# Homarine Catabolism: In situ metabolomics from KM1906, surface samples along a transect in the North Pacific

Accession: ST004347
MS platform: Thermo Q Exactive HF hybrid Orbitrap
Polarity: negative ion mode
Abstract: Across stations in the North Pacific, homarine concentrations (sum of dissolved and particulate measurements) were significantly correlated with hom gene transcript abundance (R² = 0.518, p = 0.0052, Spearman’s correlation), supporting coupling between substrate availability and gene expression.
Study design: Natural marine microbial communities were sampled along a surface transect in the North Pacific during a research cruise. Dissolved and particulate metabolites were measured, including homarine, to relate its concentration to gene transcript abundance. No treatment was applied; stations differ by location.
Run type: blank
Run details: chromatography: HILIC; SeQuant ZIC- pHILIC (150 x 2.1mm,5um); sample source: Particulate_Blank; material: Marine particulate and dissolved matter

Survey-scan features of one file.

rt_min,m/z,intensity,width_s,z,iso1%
14.20,96.959,1.9e9,26,1,0
14.20,79.956,1.1e7,22,-,-
14.20,80.964,7.7e5,95,-,-
14.21,97.958,1.5e7,19,-,-
14.21,505.856,9.4e5,13,-,-
14.21,620.849,9.0e5,5,-,-
14.21,642.819,8.3e5,19,-,-
14.22,174.937,4.4e6,37,-,-
14.22,96.976,3.3e6,22,-,-
14.22,414.828,1.7e6,14,-,-
14.22,510.799,1.3e6,21,-,-
14.24,412.832,3.1e6,25,-,-
14.24,176.997,1.6e6,13,-,-
14.24,318.857,1.3e6,23,-,-
14.24,198.918,8.5e5,25,-,-
14.24,213.073,7.9e5,19,-,-
14.25,316.861,1.1e7,26,-,-
14.25,330.842,1.1e6,25,-,-
14.25,156.996,1.0e6,17,-,-
14.25,95.951,1.0e6,4,-,-
14.28,470.885,1.3e6,31,-,-
14.28,100.959,1.0e6,22,-,-
14.28,216.903,6.1e5,7,-,-
14.30,434.800,7.7e5,37,-,-
14.30,158.007,6.5e5,462,-,-
14.31,534.766,1.3e6,23,-,-
14.31,227.048,9.1e5,21,-,-
14.31,198.927,6.4e5,26,-,-
14.33,96.712,1.7e6,7,-,-
14.33,157.015,9.2e5,656,-,-
14.33,215.074,7.9e5,14,-,-
14.34,97.009,2.6e6,7,-,-
14.34,107.035,1.6e6,8,-,-
14.34,434.815,7.4e5,19,-,-
14.34,226.054,6.3e5,464,-,-
14.36,61.001,5.2e5,16,-,-
14.37,106.040,4.0e6,8,-,-
14.40,91.029,6.6e5,6,-,-
14.42,216.897,8.8e6,41,1,15
14.42,96.908,2.4e6,14,-,-
14.42,97.010,7.4e5,11,-,-
14.44,336.834,5.7e5,16,-,-
14.45,87.044,4.3e5,136,-,-
14.50,283.264,5.8e5,371,-,-
14.51,256.877,6.3e5,17,-,-
14.51,141.000,3.8e5,6,-,-
14.54,115.075,6.2e5,10,-,-
14.57,118.941,1.5e6,27,-,-
14.57,138.937,1.4e6,28,-,-
14.57,214.917,4.2e5,20,-,-
14.62,212.075,1.0e8,656,1,10
14.64,176.932,3.9e5,19,-,-
14.71,252.915,1.6e6,9,-,-
14.73,270.926,5.7e5,13,-,-
14.76,61.987,1.6e6,3,-,-
14.77,83.024,7.3e5,4,-,-
14.77,68.013,4.0e5,6,-,-
14.80,61.987,1.7e6,19,-,-
14.87,214.080,4.3e5,58,-,-
14.90,76.969,1.7e6,9,-,-
14.90,116.927,9.5e5,10,-,-
14.93,61.017,5.3e5,5,-,-
15.05,106.040,2.8e6,9,-,-
15.05,107.035,9.7e5,8,-,-
15.05,109.040,8.0e5,8,-,-
15.05,132.056,6.6e5,10,-,-
15.05,83.024,6.2e5,7,-,-
15.05,145.051,4.9e5,8,-,-
15.08,97.958,4.1e5,45,-,-
15.09,75.993,1.1e6,37,-,-
15.11,272.883,5.0e5,72,-,-
15.20,76.990,1.2e6,62,-,-
15.21,95.979,7.1e5,79,-,-
15.26,194.930,4.8e5,50,-,-
15.30,65.013,4.6e5,5,-,-
15.36,106.040,2.4e6,15,-,-
15.36,134.960,5.8e5,102,-,-
15.40,75.993,1.0e6,24,-,-
15.52,61.987,1.5e6,37,-,-
15.56,107.035,6.5e5,4,-,-
15.61,134.981,5.8e5,80,-,-
15.68,96.976,4.7e5,23,-,-
15.70,95.979,6.3e5,37,-,-
15.70,157.122,3.9e5,453,-,-
15.73,135.944,5.2e5,30,-,-
15.75,75.993,9.3e5,14,-,-
15.78,96.976,4.4e5,19,-,-
15.79,83.024,5.4e5,6,-,-
15.81,194.905,2.8e6,75,-,-
15.81,214.080,4.2e5,24,-,-
15.84,106.040,2.1e6,6,1,7
15.84,107.035,8.7e5,4,-,-
15.84,109.040,7.0e5,6,-,-
15.85,116.927,2.8e6,69,-,-
15.85,195.905,5.0e5,69,-,-
15.97,75.993,9.7e5,24,-,-
16.06,98.955,1.0e6,4,-,-
16.06,136.939,8.8e5,9,-,-
16.08,61.987,1.2e6,21,-,-
16.14,106.040,1.8e6,8,1,6
16.14,107.035,6.7e5,5,-,-
16.14,109.040,5.6e5,6,-,-
16.14,83.024,5.5e5,5,-,-
16.15,135.944,6.5e5,23,-,-
16.32,61.987,1.2e6,18,-,-
16.41,95.979,5.9e5,16,-,-
16.41,214.080,4.1e5,21,1,13
16.49,135.944,7.2e5,32,-,-
16.50,61.987,1.2e6,3,-,-
16.50,133.984,6.0e5,123,-,-
16.52,83.024,6.5e5,5,-,-
16.52,132.056,4.3e5,22,-,-
16.53,107.035,6.9e5,5,-,-
16.53,109.040,6.3e5,6,-,-
16.63,61.987,1.2e6,11,-,-
16.63,134.981,7.1e5,57,-,-
16.64,194.905,3.3e6,26,-,-
16.66,106.040,1.7e6,12,-,-
16.66,107.035,5.9e5,11,-,-
16.67,116.927,3.8e6,25,-,-
16.69,195.905,5.5e5,26,1,13
16.69,272.883,4.6e5,26,-,-
16.72,75.993,1.0e6,8,1,6
16.73,61.987,1.1e6,11,-,-
16.73,95.979,6.5e5,20,-,-
16.73,117.928,4.4e5,24,-,-
16.75,134.960,6.2e5,24,-,-
16.82,75.993,9.5e5,11,-,-
16.85,133.984,5.9e5,6,-,-
16.90,135.944,7.4e5,14,-,-
16.91,61.987,1.1e6,8,-,-
17.06,134.981,6.9e5,51,-,-
17.06,95.979,6.5e5,34,-,-
17.08,83.024,6.3e5,7,-,-
17.08,109.040,6.2e5,12,-,-
17.09,61.987,1.2e6,14,-,-
17.09,75.993,1.0e6,5,-,-
17.11,80.964,7.7e5,12,-,-
17.19,106.040,2.0e6,10,-,-
17.19,107.035,6.0e5,11,-,-
17.19,132.056,4.2e5,14,-,-
17.22,214.080,4.4e5,63,-,-
17.28,61.987,1.2e6,28,-,-
17.29,75.993,1.0e6,5,-,-
17.34,134.960,6.3e5,35,-,-
17.34,96.976,4.5e5,102,-,-
17.35,133.984,6.8e5,46,-,-
17.37,95.979,6.5e5,8,-,-
17.47,134.960,6.2e5,19,-,-
17.49,135.944,8.3e5,49,-,-
17.53,75.993,1.0e6,4,-,-
17.53,95.979,6.8e5,23,-,-
17.65,106.040,2.1e6,5,-,-
17.65,109.040,7.6e5,5,-,-
17.65,107.035,7.3e5,4,-,-
17.65,83.024,7.2e5,4,-,-
17.76,132.056,4.7e5,12,-,-
17.77,61.987,1.1e6,9,-,-
17.77,214.080,4.3e5,45,-,-
17.81,75.993,1.0e6,11,-,-
17.84,61.987,1.1e6,6,-,-
17.84,78.958,4.2e5,17,-,-
17.85,238.892,4.3e6,15,-,-
17.85,118.941,1.6e6,14,-,-
17.85,138.931,6.4e5,15,-,-
17.87,158.924,1.3e6,15,-,-
17.90,106.040,1.6e6,14,-,-
17.90,75.993,1.0e6,4,-,-
17.97,95.979,6.5e5,32,-,-
17.97,96.976,4.6e5,17,-,-
18.02,61.987,1.1e6,13,-,-
18.08,75.993,1.2e6,11,-,-
18.09,106.040,1.6e6,5,-,-
18.09,109.040,5.6e5,26,-,-
18.11,134.981,7.2e5,71,-,-
18.14,183.112,3.9e5,34,-,-
18.21,80.964,4.6e5,13,-,-
18.24,75.993,9.9e5,10,-,-
18.24,132.056,4.5e5,4,-,-
18.33,75.993,1.0e6,4,-,-
18.41,75.993,8.9e5,5,-,-
18.50,75.993,1.1e6,5,-,-
18.55,61.987,1.0e6,33,-,-
18.64,214.080,4.5e5,46,-,-
18.65,80.964,6.4e5,47,-,-
18.67,156.012,1.2e7,656,-,-
18.71,214.080,4.1e5,49,-,-
18.77,95.979,6.0e5,25,-,-
18.77,133.984,6.0e5,27,1,9
18.79,75.993,9.5e5,5,-,-
18.80,109.040,6.9e5,5,-,-
18.89,61.987,1.1e6,8,-,-
18.89,132.056,3.9e5,4,-,-
18.92,107.035,1.4e6,10,-,-
18.92,83.024,1.0e6,5,-,-
18.95,95.979,5.9e5,10,-,-
18.97,135.944,1.6e6,82,-,-
18.97,75.993,1.2e6,24,-,-
18.98,61.987,1.0e6,4,-,-
19.04,61.987,9.6e5,7,-,-
